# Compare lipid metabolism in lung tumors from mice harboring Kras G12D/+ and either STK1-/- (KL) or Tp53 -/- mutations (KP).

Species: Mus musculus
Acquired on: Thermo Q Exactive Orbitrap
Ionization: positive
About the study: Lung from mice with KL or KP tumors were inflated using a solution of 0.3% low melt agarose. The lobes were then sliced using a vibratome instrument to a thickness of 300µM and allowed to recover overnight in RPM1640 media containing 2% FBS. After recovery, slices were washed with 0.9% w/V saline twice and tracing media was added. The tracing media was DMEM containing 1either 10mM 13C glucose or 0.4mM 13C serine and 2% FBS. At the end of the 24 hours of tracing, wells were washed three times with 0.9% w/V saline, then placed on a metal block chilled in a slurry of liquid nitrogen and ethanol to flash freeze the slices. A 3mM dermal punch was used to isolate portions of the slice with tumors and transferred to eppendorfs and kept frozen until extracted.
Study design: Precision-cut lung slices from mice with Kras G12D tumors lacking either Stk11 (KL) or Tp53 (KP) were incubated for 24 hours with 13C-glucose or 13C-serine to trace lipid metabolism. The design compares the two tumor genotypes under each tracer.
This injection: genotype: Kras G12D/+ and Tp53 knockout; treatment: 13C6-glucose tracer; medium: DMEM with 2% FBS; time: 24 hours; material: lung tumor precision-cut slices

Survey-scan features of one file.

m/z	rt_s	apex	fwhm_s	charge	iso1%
886.736	1027	6.8e5	13	-	-
907.786	1027	1.6e6	10	-	-
1430.012	1027	8.0e5	12	-	-
876.705	1028	4.4e6	17	-	-
876.768	1028	3.9e6	11	-	-
937.805	1028	1.4e6	27	-	-
999.800	1028	8.3e5	9	-	-
882.786	1028	4.5e6	15	-	-
840.749	1028	7.4e5	11	-	-
889.809	1029	1.5e6	13	-	-
598.577	1029	9.0e5	7	-	-
893.682	1029	7.1e5	14	-	-
1069.349	1029	6.4e5	5	-	-
892.820	1029	1.2e6	14	-	-
875.769	1030	4.8e6	7	-	-
892.679	1030	1.0e6	16	-	-
952.735	1031	4.2e6	16	1	55
875.711	1031	3.3e6	35	-	-
877.707	1031	2.4e6	14	-	-
936.801	1031	2.2e6	31	-	-
1024.833	1031	2.1e6	19	1	75
874.655	1031	7.2e5	27	-	-
902.721	1031	2.2e6	13	-	-
879.721	1031	6.7e5	10	-	-
855.763	1034	7.2e5	15	-	-
968.710	1035	1.0e6	14	-	-
915.742	1035	6.4e5	19	-	-
899.711	1035	1.8e6	16	1	62
977.828	1035	1.4e6	24	-	-
896.761	1036	5.9e6	15	-	-
1028.865	1036	8.5e5	38	-	-
979.773	1036	1.4e6	27	1	69
854.759	1036	1.1e6	18	-	-
998.820	1037	4.4e6	20	1	85
903.723	1037	1.4e6	13	-	-
901.781	1037	2.5e6	12	-	-
1005.859	1037	2.1e6	46	-	-
660.614	1037	8.3e5	23	-	-
726.618	1037	7.6e5	11	-	-
997.796	1038	3.7e6	27	-	-
1007.863	1038	6.9e5	18	1	51
1474.057	1038	8.5e5	15	1	44
959.778	1039	7.0e5	11	-	-
1456.027	1039	6.6e5	14	-	-
1427.391	1039	3.5e6	13	-	-
902.785	1039	1.0e6	10	1	45
1430.388	1039	7.6e5	14	1	72
927.811	1040	6.9e6	32	-	-
1003.852	1040	3.0e6	49	-	-
1425.393	1041	3.9e6	14	-	-
1424.392	1041	2.6e6	13	-	-
945.733	1041	1.8e6	23	1	62
931.765	1041	1.6e6	33	-	-
1473.054	1042	9.6e5	15	-	-
891.772	1042	6.4e5	34	-	-
1426.391	1043	4.3e6	13	-	-
1428.390	1043	2.3e6	14	1	58
980.855	1044	1.9e6	30	-	-
938.837	1044	6.4e5	19	-	-
589.556	1044	6.2e5	23	-	-
954.812	1045	1.1e6	15	1	68
966.824	1045	7.2e5	19	-	-
930.761	1045	4.9e6	38	-	-
991.827	1045	7.5e5	13	-	-
890.817	1046	2.9e6	37	-	-
978.812	1046	1.5e6	15	1	61
627.535	1046	7.9e5	18	1	51
940.833	1046	7.4e5	27	-	-
887.817	1046	6.2e6	21	-	-
886.814	1046	6.0e6	22	-	-
978.848	1046	5.6e6	48	-	-
934.822	1046	4.6e6	25	-	-
1002.848	1046	3.8e6	50	-	-
982.861	1046	1.6e6	54	-	-
863.826	1047	2.7e6	29	-	-
889.762	1047	2.4e6	28	-	-
889.824	1047	1.3e6	20	-	-
937.836	1047	1.3e6	24	-	-
765.671	1047	9.8e5	12	1	53
913.840	1047	9.5e5	16	-	-
1649.447	1047	8.4e5	16	-	-
782.723	1047	7.1e5	18	-	-
969.732	1047	2.6e6	18	1	65
875.772	1047	2.5e6	12	-	-
724.528	1047	8.0e5	18	-	-
990.824	1048	9.6e5	16	-	-
867.780	1048	2.0e6	27	-	-
862.822	1049	3.9e6	32	-	-
888.820	1049	3.1e6	21	-	-
893.827	1049	2.8e6	39	-	-
981.858	1049	2.8e6	57	-	-
1004.857	1049	1.6e6	34	-	-
912.837	1049	1.3e6	27	-	-
1648.448	1049	1.0e6	12	-	-
1650.447	1049	7.5e5	17	1	73
874.770	1049	5.5e6	5	-	-
936.835	1049	1.5e6	26	-	-
862.787	1051	5.1e6	21	-	-
894.829	1051	1.7e6	38	-	-
908.837	1051	1.5e6	18	-	-
